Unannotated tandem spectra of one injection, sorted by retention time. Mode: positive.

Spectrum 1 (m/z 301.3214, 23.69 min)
83.0811;5
105.0489;2
115.1276;2
123.0116;2
129.0851;3
135.1283;2
149.1218;8
149.9494;2
151.0806;3
161.0590;4
175.1754;3
191.1854;10
193.0883;12
203.2304;10
213.1734;10
217.2399;10
227.0689;13
231.2106;5
235.1036;4
240.2592;5
241.2648;7
243.2633;6
245.2309;3
246.1922;3
252.1491;2
255.2556;10
257.2812;9
258.2674;8
259.1840;6
265.1575;5
266.1971;3
269.2741;14
273.3423;7
283.3272;100
284.3322;39
285.1470;13

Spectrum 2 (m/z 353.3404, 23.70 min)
95.0854;37
97.1011;50
107.0854;4
109.1012;100
111.1169;60
113.0963;3
121.1012;6
123.1170;81
125.0960;3
125.1327;22
127.1120;21
135.1171;9
137.1328;53
139.1483;5
141.1278;4
149.1328;30
151.1484;76
153.1637;3
163.1485;12
165.1642;25
167.1433;6
177.1643;15
179.1798;12
191.1798;46
193.1954;23
205.1956;10
207.2112;7
219.2112;5
221.2267;4
233.2266;12
247.2430;6
275.2735;8
293.2833;3
317.3207;9
335.2961;3
335.3304;4

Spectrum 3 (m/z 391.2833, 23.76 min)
71.0611;14
108.9720;2
113.0263;28
123.0530;2
133.0734;5
140.0254;1
141.0365;1
148.9624;98
166.9832;24
175.0975;1
179.1285;3
193.0777;3
195.0081;12
205.1670;1
223.2236;3
235.2346;2
247.1724;2
251.0243;91
253.2907;2
261.1100;14
279.1910;100
280.0507;2
285.2213;2
289.2770;2
294.3058;3
306.2225;1
329.1034;5
331.2536;11
333.3818;2
335.4135;3
348.3381;2
349.2978;2
355.3988;2
359.4052;2
373.3510;42
374.3347;18

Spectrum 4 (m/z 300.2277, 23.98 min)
137.9196;1
147.1417;1
183.1359;1
247.2439;1
253.3127;1
265.2543;2
270.2797;4
272.2907;1
282.2790;12
282.3182;2
283.2638;2
300.2276;100

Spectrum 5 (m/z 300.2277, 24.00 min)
99.9736;1
113.9914;1
135.0739;1
153.0851;2
176.7990;2
186.1789;1
205.1263;1
209.2552;1
212.1774;1
222.1405;3
235.2956;1
237.2126;3
255.2745;2
258.2533;3
264.0571;4
265.1524;5
266.1335;2
270.2615;13
272.3325;2
273.3419;2
282.2726;100
283.2639;32
284.0873;3

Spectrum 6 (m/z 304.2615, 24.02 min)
113.0687;1
121.9959;1
124.1284;1
134.1037;2
137.0507;1
139.0569;1
145.1449;1
148.9333;7
150.0380;2
164.1358;1
175.1577;2
177.0515;3
181.1498;1
189.1719;2
191.1322;2
192.1318;7
194.1345;1
199.1559;1
201.2159;2
205.1935;1
214.2267;1
218.2072;2
219.2534;2
220.2144;5
232.0944;1
234.2670;3
234.9931;2
243.2234;1
245.2043;4
248.2328;3
259.2374;1
269.2412;8
286.3097;16
287.2485;45
294.8083;1
304.2589;100

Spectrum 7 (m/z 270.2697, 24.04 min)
88.1046;1
97.0649;2
102.0695;1
104.0231;1
110.0722;1
112.1013;2
126.0799;1
135.0970;3
137.0863;2
151.0493;2
156.1657;1
157.1556;2
158.1360;3
169.1716;1
173.1275;3
177.0296;1
185.1002;3
187.0829;2
189.2303;2
191.0470;1
196.1239;2
206.9828;3
211.2080;3
217.1188;7
224.2009;1
226.1407;1
233.2554;2
235.1488;21
236.0515;4
237.1940;2
239.1910;1
252.2531;27
253.1767;100
254.1689;2

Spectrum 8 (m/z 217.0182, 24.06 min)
83.0875;6
107.0871;4
109.0247;8
111.0173;14
124.0323;2
127.1281;4
129.0065;3
133.0859;19
134.9765;14
147.0287;8
155.0686;91
157.1218;90
158.0217;7
161.1610;2
173.0797;77
175.0622;5
182.1008;4
186.1705;3
199.0447;100
200.0774;8

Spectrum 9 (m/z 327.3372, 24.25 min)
94.1282;9
98.9840;100
109.1008;10
164.9211;28
174.9924;45
192.0723;10
210.0277;9
239.8287;10
268.2723;25
270.9501;10
299.3145;21
309.2980;18

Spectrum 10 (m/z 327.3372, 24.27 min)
105.0812;8
109.0894;5
123.1504;5
129.0905;5
137.1434;4
141.1417;4
151.0790;4
167.0757;4
174.9095;11
177.0501;3
184.2269;7
205.2036;5
207.1251;6
209.1196;7
221.1238;7
225.1843;6
230.1901;5
231.0856;5
237.1229;5
243.1711;11
249.2158;10
250.9533;100
252.0282;4
252.9939;16
255.2536;4
261.3104;7
265.2014;5
267.2395;19
268.2993;11
270.2535;5
271.2467;17
282.2641;7
291.2508;7
299.3302;26
309.2649;75
310.2774;23

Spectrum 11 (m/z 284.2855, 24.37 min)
95.0749;2
97.0660;1
112.0634;2
114.0959;2
125.0726;1
128.0738;1
129.0663;2
135.0595;1
136.1307;1
137.0680;2
138.0919;1
139.0457;2
142.1093;2
143.1136;2
150.0874;2
151.0898;2
152.1277;2
157.1071;2
164.1227;2
165.1298;2
171.1751;2
178.2143;2
179.1796;1
185.1664;2
192.1752;1
199.1838;3
200.1913;2
213.1986;3
214.2563;3
227.2199;1
228.2378;2
247.2681;7
248.2851;18
249.2825;51
266.3138;32
267.2868;100

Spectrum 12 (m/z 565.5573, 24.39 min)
248.2566;2
249.2484;1
265.2209;2
266.3016;3
267.2499;2
282.2593;52
283.2567;100
284.2374;53
547.5788;1

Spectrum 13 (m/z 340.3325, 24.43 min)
92.8955;10
128.9540;25
149.0083;11
163.9535;13
172.0056;12
175.8182;11
186.0212;18
193.0668;11
209.0801;12
212.2547;12
221.1283;11
227.1710;13
243.1582;12
252.0655;11
257.2765;12
267.2684;76
298.2743;12
298.3135;20
312.3265;100

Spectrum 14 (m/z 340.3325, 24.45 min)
87.0368;7
111.0584;5
116.1505;8
137.1688;5
164.1499;4
171.0645;4
177.0993;4
179.1128;4
181.1781;6
186.0439;8
193.0114;7
197.1263;4
209.0812;11
213.1881;4
220.1194;4
239.1917;11
241.1692;9
252.1056;7
254.1956;6
263.0738;13
264.2062;6
267.3161;45
270.0905;6
279.2918;6
280.3269;23
281.3100;9
282.2402;4
285.2812;7
295.2009;9
296.3625;8
298.2896;29
299.2757;8
305.3494;9
312.3881;67
322.3325;100
323.3353;81

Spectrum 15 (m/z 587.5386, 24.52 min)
267.2680;6
279.2697;6
282.3411;31
289.3436;17
304.2220;9
306.3559;100
307.1252;9
325.1941;8
339.2820;14
345.3678;9
350.3227;8
355.3742;8
370.2456;13
419.3687;9
441.4456;9
445.3471;12
447.2864;15
447.9452;6
457.3800;10
458.3248;10
489.1779;14
499.4633;13
500.7375;10
513.4701;11
527.4444;28
528.5688;10
529.5633;37
530.2414;13
543.7148;11
544.5644;11
545.4728;14
551.6573;8
559.9474;8
567.5861;7
569.4948;58
570.6084;51

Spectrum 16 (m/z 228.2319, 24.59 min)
57.0110;1
57.9343;3
73.9811;4
81.1135;1
85.0231;8
88.1156;16
91.0234;1
95.0469;3
100.1379;5
102.0528;14
109.1253;2
110.0983;2
111.0922;4
114.0928;6
114.9474;2
116.1431;4
121.1227;2
127.1651;3
128.1027;2
129.0945;4
135.1232;3
139.9991;4
144.1600;6
151.1803;4
158.0252;5
164.9984;3
168.1974;5
169.2168;5
170.1793;1
172.1792;5
175.1177;9
182.1938;6
193.1445;100
210.1442;64

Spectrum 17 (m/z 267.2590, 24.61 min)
81.0270;7
82.1076;6
83.0831;6
95.0216;12
96.0937;5
97.0291;9
98.0588;6
109.0921;7
110.1302;8
111.0006;8
112.0090;8
121.0907;4
123.0164;5
124.0625;6
125.0337;6
126.1563;4
135.1361;4
136.0094;7
137.1115;5
138.1394;5
139.0809;3
140.1341;5
149.0166;6
150.0508;6
151.1439;8
152.1498;8
164.0872;8
165.1365;7
166.1689;6
167.1151;4
178.1261;5
192.1891;5
247.2061;15
248.1897;70
249.2168;100
267.2610;25

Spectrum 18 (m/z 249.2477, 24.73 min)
81.1087;11
84.0983;5
98.1134;5
107.0542;7
108.0888;6
109.1282;22
110.1244;15
111.1249;8
121.0674;29
122.0409;48
123.0995;23
124.0987;12
125.0289;11
135.0658;28
136.0569;100
137.0321;58
138.1039;22
149.0648;22
150.0948;88
151.1127;87
152.1277;22
153.1258;10
163.1182;12
164.1132;58
165.1224;72
166.1519;37
177.1904;11
178.1673;58
179.1737;47
192.2094;39
193.1702;73
206.2422;12
207.1754;33
220.2399;5
221.2443;19
231.2613;14

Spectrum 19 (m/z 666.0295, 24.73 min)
122.0715;32
125.0312;18
152.8248;20
174.8367;19
184.0735;100
189.8236;20
210.1360;22
236.2543;22
301.2091;21
356.1292;24
383.2221;69
384.1662;73
384.2250;81
385.1668;57
539.9434;18
564.4628;22
596.3369;23
616.5366;19
663.5419;22

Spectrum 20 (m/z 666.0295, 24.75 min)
303.1760;5
307.2840;4
339.2343;4
383.2805;47
384.2179;100
385.2455;74
386.2907;5
409.4232;4
461.6777;3
478.4662;4
482.6803;5
493.4107;4
507.3980;6
519.5089;14
520.4120;3
524.7963;20
525.6353;58
531.5955;4
533.2695;5
546.4822;13
565.0064;4
574.8466;5
580.6993;10
591.5359;5
603.4601;9
605.5667;8
606.5129;3
607.5669;6
609.7276;7
623.5234;4
630.4948;4
646.4292;5
647.6703;18
648.6822;18
649.5803;4
651.0874;5

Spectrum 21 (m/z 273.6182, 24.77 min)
107.1275;17
123.1263;2
124.1634;5
125.0895;8
135.0361;8
139.1570;7
146.0918;5
160.1101;15
163.1064;26
171.1176;49
176.0280;4
177.0097;21
178.0740;26
187.1921;19
189.1402;23
190.8531;4
196.1342;33
203.2177;16
206.1847;8
210.2589;5
213.2391;21
214.1841;13
215.1023;16
217.2430;5
218.0011;6
229.0840;10
231.2495;5
232.0986;13
239.2645;4
245.3004;34
246.2918;12
255.3189;58
256.1470;100
257.2308;57

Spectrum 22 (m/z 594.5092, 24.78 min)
95.0854;2
97.1014;2
109.1014;3
114.0918;2
121.1013;2
123.1168;2
128.1076;2
135.1169;2
137.1326;2
142.1229;3
149.1331;2
156.1385;2
161.1331;2
163.1477;2
165.1644;2
170.1538;2
179.1796;2
184.1702;2
234.0839;5
245.2270;9
246.0843;2
247.2424;5
248.0992;6
250.1655;3
257.1734;5
263.2374;23
264.1815;9
265.2524;5
280.2640;18
282.2796;29
299.2200;2
313.2363;100
340.0034;2
344.1937;39
346.2089;91
362.2036;10

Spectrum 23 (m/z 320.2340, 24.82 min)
85.0215;4
121.1027;9
130.9091;4
162.1980;8
189.1158;5
190.2136;19
197.1770;6
198.0021;4
208.0866;6
212.2236;13
222.1992;11
223.0623;5
231.7515;7
232.9716;9
242.0529;5
245.0986;11
250.2738;17
257.2693;7
258.0699;8
260.1082;12
261.1400;9
265.1034;5
275.1986;12
276.1788;11
277.0524;7
285.2633;30
302.2579;100
303.2332;91
311.0652;22

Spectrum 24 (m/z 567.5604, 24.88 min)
248.2015;2
249.2635;2
250.1710;2
266.3134;2
267.2409;2
268.2835;2
282.2451;20
283.2542;66
284.2474;100
285.2557;77
286.2553;21
426.4730;2
495.5204;3
507.3814;2
531.3872;1
549.4748;5
550.4506;1

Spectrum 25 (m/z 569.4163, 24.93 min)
235.2059;3
251.1271;4
271.2752;5
288.3304;100
289.1757;3
309.3724;4
323.2297;3
337.1459;3
355.7396;3
371.1692;3
405.2748;3
409.2496;4
428.3689;5
429.4188;5
439.3526;3
451.3701;3
467.3536;5
471.5332;3
481.4783;3
484.2712;3
487.5281;3
497.5963;5
509.4626;22
510.4134;4
511.5139;5
525.3752;3
527.5113;4
533.5996;6
534.4886;4
537.5316;5
539.4977;6
550.6645;6
551.6053;29
552.5424;12
553.5917;3
561.1844;3

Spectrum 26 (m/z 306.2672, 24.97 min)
114.0597;2
136.0295;3
137.1167;4
147.1885;3
153.0638;2
156.1643;2
163.1476;2
165.0624;5
166.2106;2
168.0394;2
175.1220;4
179.1478;5
189.1143;2
191.2402;4
194.1444;2
210.1796;2
224.2836;3
239.1916;2
247.2075;2
250.2961;3
271.2178;26
271.8531;2
288.2119;10
289.1964;100

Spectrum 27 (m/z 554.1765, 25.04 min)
133.0515;1
270.2787;2
272.2905;6
273.1984;5
282.3416;7
283.2052;4
284.3449;7
285.3466;3
298.0578;2
327.2428;3
343.2416;2
351.3932;1
369.3442;4
370.1834;2
371.1261;5
411.3102;1
449.4246;3
465.5260;1
469.3885;5
491.4794;1
493.3929;3
494.2639;2
508.6039;2
519.3794;3
535.6271;5
536.4338;32
537.4719;100
538.5842;1
545.5692;1

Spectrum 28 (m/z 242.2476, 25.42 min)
58.0608;1
88.0965;9
98.0346;2
100.0811;1
113.9989;2
114.9992;1
126.1034;3
137.0296;3
142.8277;2
144.1174;4
150.1001;2
158.0890;10
164.9310;8
168.1026;2
169.0865;5
171.0906;2
173.1005;5
179.1121;3
182.1631;4
183.0975;8
186.1321;6
187.1505;9
196.1862;9
197.1184;3
200.1059;4
205.2500;7
207.1680;17
214.1797;5
224.2290;33
225.1878;100
225.9298;1

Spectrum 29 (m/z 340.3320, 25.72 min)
95.0855;15
128.9535;100
137.9749;12
148.8424;11
158.8023;11
186.0221;18
207.1119;10
234.9167;35
247.8909;11
266.2575;22
281.2842;45
308.0236;11
309.2787;28
322.3117;39
325.0822;10

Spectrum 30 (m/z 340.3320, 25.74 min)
70.0870;6
124.1498;5
127.0928;6
151.0934;7
186.0590;6
188.0468;7
189.0271;5
200.1437;5
209.0242;10
211.1064;5
223.1406;16
235.1942;14
255.0149;5
256.0970;4
258.2526;7
265.2551;13
266.2267;44
269.2492;22
280.2855;30
281.2830;20
282.2540;7
283.0636;7
284.1399;5
294.3218;15
295.3464;6
296.8897;6
297.7339;6
298.3463;13
304.2794;5
305.3227;27
307.2735;5
309.3302;64
310.3776;13
322.2945;100
323.3810;41
338.3080;4

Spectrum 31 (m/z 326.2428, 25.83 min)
88.0371;7
98.1183;5
125.8929;6
157.1519;4
175.0541;5
194.0958;4
250.0994;6
251.0240;50
265.2800;5
266.0896;9
267.1642;21
269.2881;7
290.2352;7
291.2704;23
308.3004;100
309.1957;39
309.8389;5

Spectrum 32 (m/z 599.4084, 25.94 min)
101.1175;3
109.0881;3
115.0742;4
128.9535;7
159.1803;4
172.1793;3
209.9937;4
219.1746;88
220.0274;4
220.1779;100
221.1812;38
320.2466;4
351.9344;4
363.8397;3
382.6768;4
403.7267;4
482.1692;4
523.3827;4
554.3150;5

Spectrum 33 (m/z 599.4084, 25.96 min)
203.1400;3
204.0921;3
205.1993;1
219.0914;81
220.0696;100
221.1598;50
222.0223;1
283.2607;2
319.1317;1
380.4140;2
383.3265;2
405.4033;1
427.2585;1
452.9954;2
461.3861;1
469.1711;1
470.4589;3
484.4059;2
494.3117;2
495.5709;2
498.3557;1
500.7833;2
512.1944;3
514.0476;1
523.4384;1
525.2903;8
526.3586;9
539.1982;5
541.0907;3
553.5588;1
555.0966;3
556.1530;1
581.6045;14
582.4693;36
590.8980;3
591.6045;2

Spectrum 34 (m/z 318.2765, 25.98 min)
98.9485;13
109.0265;12
136.9824;10
149.0270;29
179.9655;11
184.9034;6
190.0335;8
191.0409;51
192.1205;11
198.1377;8
205.1842;18
206.1794;8
206.9594;6
209.0999;15
218.2178;13
218.9744;7
231.8653;16
234.0749;18
235.1991;13
237.2941;6
239.2610;6
258.2867;6
259.1545;19
260.1440;36
262.2469;29
263.1885;25
273.3042;42
274.9995;21
276.0419;15
277.0321;16
282.1910;13
283.3215;22
290.2789;11
291.2909;20
301.2531;100
302.2484;9

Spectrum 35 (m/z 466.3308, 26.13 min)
294.3164;4
312.3089;29
313.3124;1
392.3666;1
423.2825;3
448.3271;100
449.3355;16

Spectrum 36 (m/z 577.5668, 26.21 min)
139.1018;2
155.1796;2
161.0921;2
184.1691;3
203.0841;3
265.2935;8
270.2963;6
273.2499;2
282.2460;53
291.3474;9
295.2235;3
296.3197;40
299.0558;3
306.1355;2
308.2847;100
321.2840;3
361.2684;2
405.3914;2
435.4727;2
489.2963;5
492.0927;5
493.1150;9
503.2984;3
505.7255;2
517.3235;13
518.5801;2
519.5148;9
521.4332;3
534.2391;2
541.4767;4
542.5502;4
555.6218;2
559.5884;28
560.4949;15
561.6823;4
569.1590;13

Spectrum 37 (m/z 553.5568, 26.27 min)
163.1643;2
184.1244;3
248.3084;4
264.8044;2
266.2527;5
270.3119;43
271.2711;72
282.2744;43
283.3077;100
284.3185;84
285.0104;3
342.2711;4
369.3564;3
390.2737;2
391.4021;3
409.4514;2
413.3014;3
461.3032;2
466.4020;5
467.5062;4
468.3083;7
469.1375;5
479.2487;3
492.3304;2
493.3547;3
495.3653;3
507.4080;2
510.0584;4
517.5214;2
518.2716;3
534.9415;3
535.5883;23
536.6238;10
537.4362;2
542.4506;4
548.6875;2

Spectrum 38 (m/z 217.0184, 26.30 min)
83.0348;1
87.9871;3
105.0946;2
111.1183;15
114.1282;7
115.0504;2
119.0472;3
129.1012;6
131.0597;1
131.9281;3
133.1102;5
135.1664;8
147.1223;3
155.1315;100
155.8765;7
157.1196;46
157.8961;3
159.0443;2
161.1599;8
173.1271;79
175.1412;12
175.9722;13
183.1449;2
189.1124;2
199.1650;52
199.9300;9
215.2063;2

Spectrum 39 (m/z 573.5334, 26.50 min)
195.0473;6
241.0449;6
251.0272;7
289.2891;6
292.2542;15
304.3624;49
305.0526;6
341.3650;6
406.3928;8
426.4455;9
427.4969;6
429.4939;9
456.4563;6
468.4118;13
469.3179;6
479.5371;8
488.3312;14
489.3424;43
492.2698;11
501.2636;6
510.2597;6
512.5043;10
513.3513;13
514.3267;9
515.4160;16
521.4584;8
527.6158;6
528.4653;12
529.4327;10
531.3827;23
538.5742;13
545.9762;8
555.5048;100
556.5171;43
557.3824;11
565.0943;10

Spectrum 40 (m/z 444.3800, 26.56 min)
176.8743;24
195.0639;2
271.2732;1
311.2533;100
312.2451;6
347.3828;1
359.2266;1
365.2785;2
381.3231;2
384.2899;1
385.2763;1
386.0851;1
398.2319;1
399.3716;1
400.2507;1
408.4333;1
426.3174;5
427.2825;16
429.2376;5
435.8041;2

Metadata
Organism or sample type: Homo sapiens
Acquired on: LTQ Orbitrap Velos
Run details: time: 7 hours; method: lipidomics, positive mode; material: Calu-3 2B4 cells; treatment: mock infection
Dataset: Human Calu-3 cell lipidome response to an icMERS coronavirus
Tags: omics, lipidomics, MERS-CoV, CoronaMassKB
